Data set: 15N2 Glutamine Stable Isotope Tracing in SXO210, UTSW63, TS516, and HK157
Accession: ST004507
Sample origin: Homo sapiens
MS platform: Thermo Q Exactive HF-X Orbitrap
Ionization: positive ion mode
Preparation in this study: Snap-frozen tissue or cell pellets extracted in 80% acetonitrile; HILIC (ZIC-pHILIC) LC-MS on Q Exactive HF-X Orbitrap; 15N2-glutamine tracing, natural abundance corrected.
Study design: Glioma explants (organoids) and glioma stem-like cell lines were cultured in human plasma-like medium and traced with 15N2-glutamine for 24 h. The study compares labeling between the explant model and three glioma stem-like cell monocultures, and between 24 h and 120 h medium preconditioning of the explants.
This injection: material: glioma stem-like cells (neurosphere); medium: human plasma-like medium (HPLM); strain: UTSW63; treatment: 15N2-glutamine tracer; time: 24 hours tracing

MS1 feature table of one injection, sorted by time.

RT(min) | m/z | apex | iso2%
10.49 | 198.866 | 3.6e4 | -
10.49 | 342.899 | 2.9e4 | -
10.49 | 238.852 | 2.8e4 | -
10.49 | 454.858 | 2.6e4 | -
10.49 | 85.076 | 2.5e4 | -
10.49 | 138.066 | 2.5e4 | -
10.49 | 268.103 | 2.0e4 | -
10.51 | 492.814 | 2.4e4 | -
10.51 | 73.076 | 2.3e4 | -
10.51 | 449.112 | 2.2e4 | -
10.52 | 399.143 | 3.2e4 | -
10.52 | 172.922 | 3.1e4 | -
10.52 | 175.118 | 2.7e4 | -
10.52 | 144.047 | 2.3e4 | -
10.54 | 370.121 | 2.2e4 | -
10.54 | 212.164 | 2.2e4 | -
10.56 | 78.955 | 2.9e5 | -
10.56 | 320.872 | 7.4e4 | -
10.56 | 110.060 | 2.4e4 | -
10.56 | 115.050 | 2.0e4 | -
10.58 | 265.111 | 1.1e5 | -
10.58 | 304.898 | 9.1e4 | -
10.58 | 122.071 | 5.9e4 | -
10.58 | 200.893 | 4.7e4 | -
10.58 | 158.012 | 3.2e4 | -
10.58 | 306.857 | 2.6e4 | -
10.58 | 234.917 | 2.5e4 | -
10.58 | 262.863 | 2.2e4 | -
10.58 | 185.058 | 2.1e4 | -
10.60 | 269.017 | 4.9e4 | -
10.60 | 214.983 | 4.8e4 | -
10.60 | 195.122 | 3.0e4 | -
10.60 | 226.903 | 2.6e4 | -
10.60 | 542.814 | 2.2e4 | -
10.60 | 156.948 | 2.1e4 | -
10.62 | 98.919 | 4.5e4 | -
10.62 | 393.978 | 2.2e4 | -
10.64 | 94.929 | 1.6e5 | -
10.64 | 105.042 | 3.5e4 | -
10.64 | 420.831 | 3.0e4 | -
10.64 | 336.846 | 2.0e4 | -
10.66 | 382.875 | 4.5e4 | -
10.66 | 178.986 | 2.4e4 | -
10.66 | 364.865 | 2.2e4 | -
10.66 | 387.970 | 2.1e4 | -
10.66 | 124.058 | 2.1e4 | -
10.68 | 266.865 | 4.6e4 | -
10.68 | 266.114 | 2.1e4 | -
10.70 | 80.954 | 3.2e4 | -
10.70 | 118.064 | 2.5e4 | -
10.70 | 120.966 | 2.0e4 | -
10.72 | 184.919 | 6.4e4 | -
10.72 | 118.088 | 2.0e4 | -
10.74 | 398.849 | 5.5e4 | -
10.74 | 82.945 | 3.6e4 | -
10.74 | 97.076 | 3.4e4 | -
10.74 | 114.892 | 2.7e4 | -
10.74 | 396.914 | 2.1e4 | -
10.74 | 290.883 | 2.1e4 | -
10.74 | 328.160 | 2.1e4 | -
10.76 | 96.921 | 1.0e5 | -
10.76 | 338.883 | 8.4e4 | -
10.76 | 322.909 | 6.4e4 | -
10.76 | 296.925 | 3.4e4 | -
10.76 | 89.079 | 2.7e4 | -
10.76 | 357.007 | 2.1e4 | -
10.78 | 502.000 | 2.9e4 | -
10.78 | 388.225 | 2.6e4 | -
10.78 | 230.916 | 2.5e4 | -
10.78 | 316.949 | 2.4e4 | -
10.78 | 239.148 | 2.3e4 | -
10.78 | 262.977 | 2.1e4 | -
10.78 | 239.105 | 2.0e4 | -
10.80 | 484.974 | 1.8e5 | -
10.80 | 244.932 | 4.4e4 | -
10.82 | 506.943 | 9.2e4 | -
10.82 | 528.925 | 4.3e4 | -
10.82 | 321.912 | 3.0e4 | -
10.82 | 522.929 | 2.8e4 | -
10.82 | 544.912 | 2.8e4 | -
10.82 | 130.061 | 2.4e4 | -
10.82 | 566.893 | 2.2e4 | -
10.82 | 115.086 | 2.1e4 | -
10.82 | 171.132 | 2.0e4 | -
10.84 | 547.969 | 4.2e4 | -
10.84 | 299.060 | 3.6e4 | -
10.84 | 528.937 | 3.5e4 | -
10.84 | 354.856 | 2.7e4 | -
10.84 | 381.078 | 2.5e4 | -
10.84 | 103.061 | 2.3e4 | -
10.84 | 293.004 | 2.0e4 | -
10.86 | 506.956 | 6.8e4 | -
10.86 | 142.948 | 5.7e4 | -
10.86 | 316.858 | 2.2e4 | -
10.88 | 149.059 | 2.2e4 | -
10.88 | 652.840 | 2.2e4 | -
10.90 | 199.998 | 5.5e4 | -
10.90 | 240.094 | 2.6e4 | -
10.90 | 115.050 | 2.6e4 | -
10.90 | 203.060 | 2.6e4 | -
10.90 | 151.096 | 2.6e4 | -
10.90 | 313.112 | 2.3e4 | -
10.90 | 282.838 | 2.3e4 | -
10.90 | 668.814 | 2.1e4 | -
10.92 | 251.053 | 3.7e4 | -
10.92 | 96.927 | 2.6e4 | -
10.92 | 253.043 | 2.5e4 | -
10.92 | 121.064 | 2.3e4 | -
10.92 | 141.065 | 2.1e4 | -
10.92 | 505.959 | 2.1e4 | -
10.94 | 193.133 | 3.0e4 | -
10.96 | 131.117 | 1.2e5 | -
10.96 | 483.989 | 4.5e4 | -
10.96 | 294.876 | 3.8e4 | -
10.96 | 202.068 | 2.3e4 | -
10.96 | 258.979 | 2.3e4 | -
10.96 | 235.079 | 2.0e4 | -
10.97 | 146.980 | 2.1e4 | -
10.99 | 252.971 | 6.3e4 | -
10.99 | 156.980 | 5.1e4 | -
10.99 | 274.953 | 3.2e4 | -
10.99 | 281.050 | 3.0e4 | -
10.99 | 518.898 | 2.5e4 | -
10.99 | 262.977 | 2.5e4 | -
10.99 | 202.885 | 2.3e4 | -
10.99 | 297.098 | 2.1e4 | -
11.01 | 250.891 | 4.9e4 | -
11.01 | 242.877 | 2.7e4 | -
11.01 | 169.133 | 2.6e4 | -
11.01 | 218.936 | 2.3e4 | -
11.01 | 151.115 | 2.2e4 | -
11.01 | 381.077 | 2.0e4 | -
11.03 | 104.992 | 1.3e5 | -
11.03 | 236.997 | 6.0e4 | -
11.03 | 146.925 | 5.9e4 | -
11.03 | 164.929 | 3.6e4 | -
11.03 | 118.065 | 3.4e4 | -
11.03 | 377.933 | 2.2e4 | -
11.03 | 153.090 | 2.0e4 | -
11.03 | 496.868 | 2.0e4 | -
11.05 | 465.144 | 4.2e4 | -
11.07 | 162.033 | 1.2e5 | -
11.07 | 303.902 | 2.9e4 | -
11.09 | 220.924 | 2.7e4 | -
11.09 | 110.060 | 2.4e4 | -
11.09 | 356.068 | 2.2e4 | -
11.09 | 141.065 | 2.2e4 | -
11.11 | 195.122 | 4.0e4 | -
11.11 | 118.064 | 2.5e4 | -
11.13 | 344.047 | 6.2e4 | -
11.13 | 239.148 | 2.3e4 | -
11.13 | 172.096 | 2.2e4 | -
11.13 | 247.003 | 2.1e4 | -
11.15 | 328.073 | 1.3e5 | -
11.15 | 90.074 | 3.3e4 | -
11.15 | 292.934 | 2.4e4 | -
11.15 | 209.068 | 2.1e4 | -
11.17 | 306.092 | 9.8e4 | -
11.17 | 350.055 | 3.4e4 | -
11.17 | 302.822 | 2.9e4 | -
11.17 | 92.057 | 2.9e4 | -
11.17 | 366.029 | 2.5e4 | -
11.19 | 286.848 | 3.5e4 | -
11.19 | 164.128 | 3.3e4 | -
11.19 | 300.821 | 2.1e4 | -
11.19 | 299.822 | 2.0e4 | -
11.21 | 201.071 | 2.3e4 | -
11.21 | 328.159 | 2.1e4 | -
11.25 | 372.102 | 3.0e4 | -
11.25 | 337.886 | 2.3e4 | -
11.25 | 396.914 | 2.1e4 | -
11.27 | 89.072 | 2.5e4 | -
11.27 | 85.051 | 2.2e4 | -
11.27 | 167.079 | 2.1e4 | -
11.29 | 203.150 | 5.1e4 | -
11.29 | 118.088 | 2.7e4 | -
11.31 | 122.073 | 3.4e4 | -
11.31 | 164.920 | 2.5e4 | -
11.33 | 80.948 | 1.1e5 | -
11.33 | 298.186 | 8.7e4 | -
11.33 | 122.106 | 6.3e4 | -
11.33 | 375.007 | 5.3e4 | -
11.33 | 370.121 | 2.9e4 | -
11.33 | 412.963 | 2.5e4 | -
11.33 | 89.079 | 2.5e4 | -
11.35 | 136.061 | 2.0e5 | -
11.35 | 90.074 | 4.4e4 | -
11.35 | 208.934 | 4.0e4 | -
11.35 | 142.026 | 2.4e4 | -
11.37 | 390.981 | 3.6e4 | -
11.37 | 628.380 | 2.2e4 | -
11.37 | 305.898 | 2.2e4 | -
11.37 | 143.106 | 2.1e4 | -
11.39 | 224.830 | 5.6e4 | -
11.39 | 178.035 | 2.9e4 | -
11.39 | 107.085 | 2.6e4 | -
11.39 | 234.909 | 2.6e4 | -
11.39 | 496.867 | 2.3e4 | -
11.39 | 85.076 | 2.1e4 | -
11.40 | 420.831 | 3.8e4 | -
11.40 | 354.856 | 2.7e4 | -
11.40 | 281.050 | 2.4e4 | -
11.40 | 151.096 | 2.3e4 | -
11.42 | 114.892 | 2.7e4 | -
11.42 | 404.175 | 2.5e4 | -
11.42 | 107.966 | 2.5e4 | -
11.42 | 202.068 | 2.5e4 | -
11.42 | 127.086 | 2.0e4 | -
11.44 | 438.882 | 2.4e4 | -
11.46 | 176.875 | 6.1e4 | -
11.46 | 77.071 | 3.0e4 | -
11.46 | 121.101 | 2.8e4 | -
11.46 | 185.049 | 2.5e4 | -
11.46 | 139.987 | 2.5e4 | -
11.48 | 189.159 | 1.3e5 | -
11.48 | 523.995 | 9.4e4 | -
11.48 | 166.086 | 3.1e4 | -
11.48 | 282.838 | 2.4e4 | -
11.48 | 449.112 | 2.4e4 | -
11.48 | 313.175 | 2.2e4 | -
11.48 | 606.366 | 2.2e4 | -
11.48 | 512.842 | 2.2e4 | -
11.48 | 545.978 | 2.1e4 | -
11.50 | 160.096 | 2.6e4 | -
11.50 | 171.137 | 2.2e4 | -
11.52 | 218.936 | 3.3e4 | -
11.52 | 526.811 | 2.7e4 | -
11.52 | 185.128 | 2.6e4 | -
11.52 | 454.876 | 2.1e4 | -
11.54 | 303.902 | 2.5e4 | -
11.54 | 381.078 | 2.4e4 | -
11.54 | 445.134 | 2.3e4 | -
11.54 | 563.976 | 2.3e4 | -
11.56 | 230.915 | 2.9e4 | -
11.56 | 545.965 | 2.8e4 | -
11.56 | 290.883 | 2.7e4 | -
11.56 | 193.133 | 2.5e4 | -
11.58 | 97.028 | 6.2e4 | -
11.58 | 113.070 | 4.9e4 | -
11.58 | 598.065 | 4.4e4 | -
11.58 | 369.248 | 4.2e4 | -
11.58 | 206.066 | 3.6e4 | -
11.58 | 662.959 | 2.4e4 | -
11.58 | 194.153 | 2.2e4 | -
11.60 | 405.007 | 2.1e5 | -
11.60 | 625.002 | 6.0e4 | -
11.60 | 640.976 | 3.4e4 | -
11.60 | 618.994 | 3.2e4 | -
11.60 | 426.989 | 3.1e4 | -
11.60 | 394.874 | 2.4e4 | -
11.60 | 196.877 | 2.3e4 | -
11.62 | 603.020 | 9.4e4 | -
11.62 | 177.086 | 2.4e4 | -
11.62 | 149.059 | 2.3e4 | -
11.62 | 124.058 | 2.3e4 | -
11.64 | 646.984 | 2.6e4 | -
11.64 | 218.936 | 2.5e4 | -
11.64 | 400.885 | 2.3e4 | -
11.64 | 342.854 | 2.3e4 | -
11.66 | 147.076 | 2.3e4 | -
11.66 | 132.084 | 2.2e4 | -
11.66 | 268.131 | 2.1e4 | -
11.68 | 235.080 | 2.2e4 | -
11.70 | 168.945 | 3.7e4 | -
11.70 | 584.353 | 2.5e4 | -
11.70 | 157.097 | 2.3e4 | -
11.70 | 80.954 | 2.3e4 | -
11.72 | 322.076 | 3.7e4 | -
11.72 | 456.816 | 2.4e4 | -
11.74 | 197.016 | 2.5e4 | -
11.74 | 97.065 | 2.2e4 | -
11.76 | 148.096 | 2.4e4 | -
11.76 | 239.105 | 2.3e4 | -
11.76 | 151.115 | 2.1e4 | -
11.78 | 108.044 | 2.7e4 | -
11.78 | 85.076 | 2.3e4 | -
11.78 | 292.935 | 2.2e4 | -
11.81 | 201.071 | 2.7e4 | -
11.81 | 118.110 | 2.5e4 | -
11.81 | 297.099 | 2.0e4 | -
11.83 | 90.074 | 4.7e4 | -
11.83 | 252.048 | 3.3e4 | -
11.83 | 194.997 | 3.2e4 | -
11.83 | 169.133 | 3.0e4 | -
11.83 | 118.088 | 2.9e4 | -
11.85 | 334.910 | 2.4e4 | -
11.85 | 706.766 | 2.0e4 | -
11.87 | 91.054 | 2.3e5 | -
11.87 | 115.086 | 1.1e5 | -
11.87 | 240.094 | 3.2e4 | -
11.89 | 233.967 | 2.7e4 | -
11.89 | 194.102 | 2.7e4 | -
11.89 | 570.787 | 2.6e4 | -
11.89 | 143.106 | 2.0e4 | -
11.91 | 210.120 | 2.8e4 | -
11.91 | 244.190 | 2.3e4 | -
11.93 | 107.085 | 3.1e4 | -
11.93 | 360.864 | 2.9e4 | -
11.93 | 178.035 | 2.7e4 | -
11.95 | 158.153 | 5.0e4 | -
11.95 | 412.887 | 3.2e4 | -
11.95 | 234.917 | 2.8e4 | -
11.95 | 246.890 | 2.5e4 | -
11.97 | 88.112 | 6.0e4 | -
11.97 | 224.831 | 5.9e4 | -
11.97 | 390.981 | 3.7e4 | -
11.97 | 224.907 | 3.7e4 | -
11.97 | 156.990 | 3.3e4 | -
11.97 | 149.059 | 2.4e4 | -
11.97 | 240.994 | 2.3e4 | -
11.97 | 239.105 | 2.2e4 | -
12.01 | 190.071 | 3.6e4 | -
12.01 | 404.175 | 2.7e4 | -
12.01 | 454.856 | 2.5e4 | -
12.01 | 477.872 | 2.4e4 | -
12.03 | 228.195 | 2.8e4 | -
12.03 | 134.117 | 2.8e4 | -
12.03 | 204.097 | 2.5e4 | -
12.05 | 122.083 | 8.1e4 | -
12.05 | 335.014 | 2.7e4 | -
12.05 | 198.006 | 2.2e4 | -
12.07 | 316.858 | 2.3e4 | -
12.09 | 184.888 | 4.1e4 | -
12.09 | 240.883 | 3.9e4 | -
12.09 | 178.986 | 3.4e4 | -
12.09 | 118.065 | 2.4e4 | -
12.09 | 370.120 | 2.4e4 | -
12.09 | 396.914 | 2.1e4 | -
12.11 | 419.314 | 3.2e4 | -
12.11 | 139.061 | 2.7e4 | -
12.11 | 328.159 | 2.6e4 | -
12.11 | 98.918 | 2.5e4 | -
12.11 | 184.144 | 2.5e4 | -
12.13 | 224.832 | 4.8e4 | -
12.13 | 386.152 | 2.6e4 | -
12.13 | 110.071 | 2.4e4 | -
12.13 | 422.863 | 2.0e4 | -
12.15 | 162.906 | 6.5e4 | -
12.15 | 144.065 | 5.2e4 | -
12.15 | 216.836 | 2.7e4 | -
12.16 | 178.880 | 4.2e4 | -
12.16 | 472.790 | 3.2e4 | -
12.16 | 313.112 | 2.7e4 | -
12.16 | 230.916 | 2.4e4 | -
12.16 | 89.086 | 2.3e4 | -
12.16 | 496.808 | 2.2e4 | -
12.16 | 121.101 | 2.0e4 | -
12.18 | 200.862 | 6.0e4 | -
12.18 | 150.026 | 3.1e4 | -
12.20 | 166.051 | 3.2e4 | -
12.20 | 388.225 | 2.5e4 | -
12.22 | 476.795 | 3.4e4 | -
12.24 | 316.954 | 2.3e4 | -
12.26 | 157.097 | 2.5e4 | -
12.28 | 139.987 | 3.3e4 | -
12.28 | 432.886 | 3.0e4 | -
12.28 | 456.817 | 2.6e4 | -
12.28 | 233.967 | 2.5e4 | -
12.28 | 690.793 | 2.4e4 | -
12.30 | 149.059 | 3.3e4 | -
12.30 | 194.153 | 2.2e4 | -
12.30 | 393.907 | 2.0e4 | -
12.32 | 276.195 | 2.7e4 | -
12.32 | 336.943 | 2.6e4 | -
12.32 | 300.859 | 2.3e4 | -
12.34 | 144.065 | 4.7e4 | -
12.34 | 122.078 | 4.4e4 | -
12.34 | 337.940 | 2.6e4 | -
12.34 | 142.034 | 2.4e4 | -
12.34 | 234.917 | 2.1e4 | -
12.34 | 536.858 | 2.0e4 | -
12.36 | 392.909 | 2.3e4 | -
12.38 | 166.086 | 2.9e4 | -
12.38 | 246.889 | 2.3e4 | -
12.38 | 466.139 | 2.1e4 | -
12.38 | 85.051 | 2.0e4 | -
12.40 | 159.112 | 3.0e4 | -
12.40 | 338.340 | 2.6e4 | -
12.40 | 222.087 | 2.2e4 | -
12.44 | 115.094 | 3.4e4 | -
12.44 | 94.045 | 3.1e4 | -
12.44 | 118.064 | 2.7e4 | -
12.44 | 240.995 | 2.4e4 | -
12.46 | 275.923 | 2.4e4 | -
12.46 | 454.867 | 2.2e4 | -
12.48 | 162.899 | 5.2e4 | -
12.48 | 194.997 | 2.6e4 | -
12.48 | 494.848 | 2.2e4 | -
12.48 | 510.838 | 2.2e4 | -
12.50 | 111.091 | 6.8e4 | -
12.50 | 164.091 | 3.4e4 | -
12.50 | 269.098 | 3.1e4 | -
12.50 | 299.923 | 3.0e4 | -
12.50 | 178.035 | 2.9e4 | -
12.50 | 303.902 | 2.3e4 | -
12.50 | 147.076 | 2.0e4 | -
12.52 | 245.070 | 2.8e4 | -
12.52 | 281.050 | 2.5e4 | -
12.53 | 72.044 | 3.9e4 | -
12.53 | 339.969 | 2.8e4 | -
